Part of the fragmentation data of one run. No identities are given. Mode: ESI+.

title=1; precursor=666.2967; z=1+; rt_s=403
mass/charge	Relative
350.056	99
398.142	104
407.126	132
412.157	255
424.129	249
433.103	94
434.113	104
440.189	83
451.116	953
452.120	114
595.247	999
596.250	197
623.277	297
666.296	474

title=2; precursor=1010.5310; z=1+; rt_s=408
mass/charge	Relative
412.157	309
421.142	87
438.144	151
440.189	98
465.132	655
466.135	92
609.261	890
610.264	191
623.253	98
637.293	248
680.310	999
681.313	246
813.425	379
814.428	105

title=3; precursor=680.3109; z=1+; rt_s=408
mass/charge	Relative
364.072	136
412.157	419
421.142	158
438.145	232
440.189	123
442.204	105
447.119	126
465.132	999
466.135	142
483.207	102
609.261	998
610.264	216
637.293	301
680.311	476

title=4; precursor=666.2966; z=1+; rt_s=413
mass/charge	Relative
350.056	109
398.142	114
407.127	145
412.157	290
424.129	245
433.103	100
434.113	108
440.189	94
451.116	972
452.119	114
595.247	999
596.250	196
623.277	294
666.296	495

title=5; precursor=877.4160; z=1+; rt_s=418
mass/charge	Relative
364.072	169
392.066	495
412.157	234
438.144	518
448.129	627
465.132	704
483.207	197
607.246	129
609.261	735
610.265	168
637.293	202
662.301	411
680.311	999
681.314	257

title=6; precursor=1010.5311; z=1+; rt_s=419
mass/charge	Relative
412.157	309
421.142	83
438.143	150
440.189	101
465.132	648
552.202	84
609.261	869
610.264	162
623.253	161
637.292	238
680.310	999
681.313	201
813.425	354
814.428	93

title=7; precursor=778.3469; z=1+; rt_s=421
mass/charge	Relative
135.081	66
307.014	552
335.009	329
336.005	122
363.076	153
391.071	999
392.067	895
393.070	92
409.082	80
432.098	305
448.129	957
449.132	154
581.243	847
582.246	214

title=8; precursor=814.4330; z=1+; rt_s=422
mass/charge	Relative
184.073	360
408.126	277
410.141	394
412.157	775
428.152	659
430.168	221
484.214	575
502.225	651
525.242	417
552.204	440
553.207	197
623.254	787
624.259	734
814.431	999

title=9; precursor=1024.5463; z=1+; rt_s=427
mass/charge	Relative
364.071	71
412.157	258
421.142	84
438.144	146
440.189	84
442.204	70
465.132	621
466.135	74
609.261	890
610.264	167
637.293	261
662.301	66
680.310	999
681.313	203

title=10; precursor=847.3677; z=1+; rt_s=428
mass/charge	Relative
175.148	114
201.164	236
229.195	101
336.004	159
391.057	102
392.066	988
393.069	113
432.097	271
448.129	999
449.135	236
476.124	513
489.156	102
606.239	243
650.264	136

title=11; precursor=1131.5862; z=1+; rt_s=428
mass/charge	Relative
412.157	559
430.167	185
465.132	205
484.214	620
501.217	208
502.225	459
525.241	202
697.313	182
769.386	169
841.443	433
869.475	153
912.494	999
913.496	304
1131.582	808

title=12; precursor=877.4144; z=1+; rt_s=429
mass/charge	Relative
364.072	201
392.066	520
412.157	201
438.144	579
448.129	715
465.132	665
483.207	219
607.247	153
609.261	691
610.264	136
637.293	169
662.301	429
680.311	999
681.314	238

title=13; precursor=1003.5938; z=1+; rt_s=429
mass/charge	Relative
364.071	79
412.157	263
421.142	90
438.144	154
440.189	82
442.204	69
465.132	641
466.134	82
483.207	67
609.261	902
610.264	167
637.293	256
680.310	999
681.313	224

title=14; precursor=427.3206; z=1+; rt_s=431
mass/charge	Relative
69.070	376
71.049	999
81.070	157
83.086	159
95.086	210
107.086	173
123.117	186
133.101	178
147.117	124
191.107	124
267.175	124
391.300	134
409.313	250
427.326	590

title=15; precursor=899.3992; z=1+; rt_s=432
mass/charge	Relative
398.142	174
412.157	497
438.144	207
465.132	803
470.201	198
484.215	238
609.261	999
610.265	224
637.293	313
680.311	953
681.313	258
827.429	239
828.432	185
899.406	172

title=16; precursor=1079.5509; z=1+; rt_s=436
mass/charge	Relative
364.071	94
412.157	331
421.142	100
438.144	179
440.189	98
465.131	737
466.135	89
483.206	96
609.261	915
610.264	168
637.293	262
662.300	93
680.310	999
681.314	211

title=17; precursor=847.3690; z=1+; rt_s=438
mass/charge	Relative
175.148	71
201.164	123
336.004	135
345.017	55
350.055	49
392.066	973
393.069	110
432.098	149
448.129	999
449.133	183
476.124	313
477.128	50
606.239	132
650.265	79

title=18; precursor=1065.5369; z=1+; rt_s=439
mass/charge	Relative
350.056	68
398.141	84
407.126	90
412.157	215
424.129	173
434.113	73
451.116	639
483.209	65
595.246	967
596.249	164
623.278	260
648.286	101
666.296	999
667.300	209

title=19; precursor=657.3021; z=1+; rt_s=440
mass/charge	Relative
107.086	46
177.052	272
229.156	103
297.073	83
315.084	181
365.208	277
366.212	81
383.219	84
448.129	30
485.229	29
503.241	393
504.244	65
639.293	34
657.302	999

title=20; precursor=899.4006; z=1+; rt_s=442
mass/charge	Relative
364.072	107
412.157	367
421.142	125
438.144	210
440.190	118
442.204	100
465.132	817
466.135	104
609.261	999
610.265	217
637.293	299
680.311	921
681.313	214
899.406	315

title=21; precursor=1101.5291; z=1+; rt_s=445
mass/charge	Relative
236.089	121
360.193	42
380.219	82
434.266	63
470.110	37
628.219	67
632.251	46
672.246	46
703.300	999
704.303	196
789.354	32
842.391	40
860.402	363
861.404	98

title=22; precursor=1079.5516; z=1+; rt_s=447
mass/charge	Relative
364.071	77
412.157	291
421.141	87
438.144	162
440.189	91
465.132	663
466.135	85
483.206	86
609.261	887
610.264	161
637.293	257
662.301	90
680.310	999
681.314	218

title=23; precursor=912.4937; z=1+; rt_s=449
mass/charge	Relative
410.141	247
412.157	919
430.168	333
484.214	999
485.220	198
501.218	457
502.225	671
525.241	359
697.314	246
769.386	180
841.443	674
842.447	215
869.475	239
912.495	823

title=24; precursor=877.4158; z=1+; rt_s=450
mass/charge	Relative
364.072	207
392.066	592
412.156	228
438.144	602
448.129	734
465.132	681
483.207	238
607.247	154
609.261	702
610.264	160
637.293	201
662.301	398
680.311	999
681.314	261

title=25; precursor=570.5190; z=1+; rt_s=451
mass/charge	Relative
72.081	33
98.060	33
182.154	55
200.165	936
201.168	58
354.336	69
570.520	999

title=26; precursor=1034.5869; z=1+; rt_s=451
mass/charge	Relative
364.071	64
412.157	231
421.142	75
438.144	133
440.190	74
442.204	60
465.132	589
466.135	69
483.206	59
609.261	897
610.264	159
637.293	260
680.311	999
681.313	226

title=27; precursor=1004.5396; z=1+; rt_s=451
mass/charge	Relative
175.148	179
229.195	100
351.063	94
395.052	89
403.058	90
432.097	544
443.090	153
453.159	94
476.124	999
477.128	131
487.116	173
606.235	113
635.241	82
650.264	414

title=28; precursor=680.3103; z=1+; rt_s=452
mass/charge	Relative
364.071	156
412.157	396
421.142	149
438.144	281
440.189	142
442.204	112
447.119	115
448.128	112
465.132	999
466.135	136
609.261	997
610.265	213
637.293	277
680.310	504

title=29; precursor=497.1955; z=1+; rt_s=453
mass/charge	Relative
170.154	169
219.068	119
240.017	200
284.043	267
307.059	102
412.142	233
430.152	107
446.147	195
456.169	999
457.172	140
474.179	728
475.182	122
478.338	105
497.195	624

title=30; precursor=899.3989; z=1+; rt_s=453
mass/charge	Relative
412.157	456
421.141	122
438.144	214
440.189	128
465.132	853
470.199	122
484.214	149
485.221	119
609.261	999
610.264	242
637.293	305
680.311	962
681.313	245
899.406	181

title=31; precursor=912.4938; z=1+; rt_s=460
mass/charge	Relative
410.141	250
412.157	923
430.168	334
484.214	999
485.219	208
501.217	448
502.225	663
525.241	355
697.313	231
769.386	175
841.443	605
842.447	197
869.475	211
912.494	711

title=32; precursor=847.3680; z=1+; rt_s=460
mass/charge	Relative
175.148	62
201.164	107
336.004	144
350.056	60
392.066	962
393.069	109
424.129	65
432.098	158
448.129	999
449.133	193
476.124	301
477.128	51
606.239	104
650.264	82

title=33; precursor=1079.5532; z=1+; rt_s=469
mass/charge	Relative
364.072	76
412.157	284
421.142	91
438.144	169
440.189	87
465.132	676
466.135	82
483.206	88
609.261	892
610.264	172
637.293	250
662.301	86
680.311	999
681.314	237

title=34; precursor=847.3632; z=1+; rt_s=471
mass/charge	Relative
201.164	61
336.004	122
345.017	46
350.056	59
392.067	868
393.069	102
424.129	110
432.098	125
434.113	52
448.129	999
449.133	186
476.124	242
606.238	73
650.264	69

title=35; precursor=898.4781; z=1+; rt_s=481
mass/charge	Relative
398.141	823
412.158	913
465.132	450
470.199	837
484.215	765
487.202	337
488.209	600
502.225	610
609.261	428
680.311	384
827.429	855
828.432	313
855.459	338
898.479	999

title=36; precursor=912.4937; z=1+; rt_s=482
mass/charge	Relative
410.141	245
412.157	951
430.168	338
484.214	999
485.219	207
501.218	446
502.225	714
525.241	206
697.313	202
769.386	181
841.443	683
842.447	236
869.475	232
912.494	821

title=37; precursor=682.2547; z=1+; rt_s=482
mass/charge	Relative
270.042	119
288.053	144
412.157	189
413.160	315
438.145	119
439.147	177
448.125	144
465.132	501
466.135	736
467.136	155
609.261	134
610.265	999
611.267	318
638.297	322

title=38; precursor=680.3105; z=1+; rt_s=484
mass/charge	Relative
364.072	134
412.157	405
421.142	155
438.145	239
440.190	119
447.119	148
448.127	107
465.132	937
466.135	134
483.207	108
609.262	999
610.264	204
637.293	286
680.311	506

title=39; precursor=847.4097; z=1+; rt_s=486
mass/charge	Relative
322.061	126
336.004	139
350.056	192
378.051	92
392.067	956
393.069	111
424.129	589
434.113	286
448.129	999
449.132	167
451.116	188
476.123	96
485.186	100
593.231	183

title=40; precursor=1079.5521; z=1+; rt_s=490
mass/charge	Relative
364.071	96
412.157	343
421.142	96
438.144	198
440.189	104
465.132	789
466.135	102
483.207	93
609.261	926
610.264	181
637.293	257
662.301	84
680.310	999
681.314	240

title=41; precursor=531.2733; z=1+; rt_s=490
mass/charge	Relative
119.086	999
120.089	47
133.065	128
334.159	132
375.186	63

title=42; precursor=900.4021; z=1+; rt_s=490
mass/charge	Relative
398.141	203
412.157	534
413.161	314
438.144	230
465.132	876
466.135	287
484.213	213
485.219	257
609.261	999
610.264	518
637.294	295
680.311	867
681.314	534
828.432	364

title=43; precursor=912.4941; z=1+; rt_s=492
mass/charge	Relative
410.141	241
412.157	897
430.168	325
484.214	999
485.219	203
501.217	387
502.225	742
525.241	225
697.313	191
769.386	184
841.443	614
842.447	231
869.475	198
912.494	694

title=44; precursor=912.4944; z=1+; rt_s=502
mass/charge	Relative
410.141	227
412.157	892
430.167	302
483.207	164
484.214	999
485.219	180
501.218	380
502.225	701
525.242	189
697.314	161
841.443	524
842.446	203
869.476	196
912.494	613

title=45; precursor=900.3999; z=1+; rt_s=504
mass/charge	Relative
412.157	476
413.161	238
438.144	233
465.132	871
466.135	271
484.213	175
485.220	206
609.261	999
610.264	555
637.293	283
638.296	187
680.311	857
681.313	572
828.432	261

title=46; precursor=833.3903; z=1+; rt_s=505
mass/charge	Relative
184.073	214
336.076	187
364.071	267
392.066	397
392.140	129
435.084	180
438.145	999
439.147	135
448.129	767
449.135	122
465.132	377
471.170	285
607.247	410
636.285	180

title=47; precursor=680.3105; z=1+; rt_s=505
mass/charge	Relative
364.072	148
412.157	409
421.141	158
438.144	267
440.189	125
447.119	152
448.128	134
465.132	999
466.134	117
483.206	116
609.261	974
610.264	198
637.293	295
680.310	499

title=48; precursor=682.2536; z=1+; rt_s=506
mass/charge	Relative
288.053	131
364.071	125
412.157	191
413.160	333
438.145	147
439.147	211
448.124	160
465.132	484
466.135	785
467.136	163
609.260	149
610.264	999
611.267	342
638.297	296

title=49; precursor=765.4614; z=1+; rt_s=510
mass/charge	Relative
341.092	270
412.157	999
413.161	155
426.136	246
430.168	140
440.190	193
444.146	221
453.185	222
471.172	165
482.201	118
483.207	294
694.412	639
695.416	190
765.461	307

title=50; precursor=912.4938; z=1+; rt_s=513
mass/charge	Relative
410.141	234
412.157	876
430.168	308
484.215	999
485.221	164
501.218	410
502.225	733
525.242	179
697.314	158
769.386	176
841.444	655
842.447	185
869.476	225
912.494	759

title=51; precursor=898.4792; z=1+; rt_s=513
mass/charge	Relative
398.141	605
412.158	637
470.199	682
484.215	684
487.202	344
488.209	555
501.219	333
502.225	499
683.297	240
755.370	250
827.429	879
828.431	279
855.459	309
898.481	999

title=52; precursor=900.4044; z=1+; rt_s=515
mass/charge	Relative
398.141	395
399.144	323
412.158	351
413.161	344
470.199	383
471.203	393
484.214	349
485.218	412
488.208	386
502.224	358
503.228	283
828.432	693
829.434	269
900.395	999

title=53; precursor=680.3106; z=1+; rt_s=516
mass/charge	Relative
336.076	107
364.071	137
412.157	396
421.142	151
438.144	228
440.189	127
447.120	143
465.132	999
466.135	147
483.207	111
609.262	953
610.265	206
637.293	273
680.311	467

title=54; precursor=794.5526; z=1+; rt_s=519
mass/charge	Relative
184.073	201
220.095	572
221.098	31
277.216	30
319.224	475
320.228	54
337.274	32
579.437	45
597.449	999
598.453	227
794.553	503

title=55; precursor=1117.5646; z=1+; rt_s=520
mass/charge	Relative
398.141	185
412.158	397
465.132	140
470.199	187
484.215	426
501.219	147
502.225	284
525.242	168
827.429	294
841.442	195
898.478	596
899.481	172
912.494	405
1117.566	999

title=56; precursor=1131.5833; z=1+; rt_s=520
mass/charge	Relative
412.157	524
430.167	168
465.132	193
484.214	605
501.218	207
502.225	404
525.242	274
697.313	185
769.386	196
841.443	448
869.475	156
912.494	999
913.497	319
1131.582	888

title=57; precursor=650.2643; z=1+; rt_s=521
mass/charge	Relative
175.148	239
229.195	181
350.057	114
351.063	152
376.035	109
395.052	145
403.058	129
432.098	654
433.101	92
443.090	201
476.124	999
477.128	127
487.116	175
650.261	131

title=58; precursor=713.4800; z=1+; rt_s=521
mass/charge	Relative
177.088	999
178.092	36
207.099	685
208.102	35
253.141	57
283.151	271
301.162	47
541.350	67
573.376	85
585.376	50
617.401	86
649.428	94
681.453	37

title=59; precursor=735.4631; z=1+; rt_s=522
mass/charge	Relative
86.096	46
125.000	24
177.088	34
184.073	612
185.077	38
207.099	33
325.162	34
337.159	87
381.186	46
401.214	34
735.462	999

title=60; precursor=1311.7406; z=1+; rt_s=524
mass/charge	Relative
412.157	356
430.168	123
484.214	430
485.219	154
501.218	200
502.225	323
525.241	207
697.314	135
841.443	410
842.446	273
869.475	122
912.494	999
913.497	788
914.499	136

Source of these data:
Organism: Alternaria
MS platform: Q Exactive
Study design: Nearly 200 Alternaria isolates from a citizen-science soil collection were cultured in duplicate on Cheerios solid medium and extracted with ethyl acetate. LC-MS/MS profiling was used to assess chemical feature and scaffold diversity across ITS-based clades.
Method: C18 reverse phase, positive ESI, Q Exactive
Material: fungal culture extract
Time: 3 weeks
Extract: ethyl acetate
Study: Chemical and Genetic Fungal Diversity
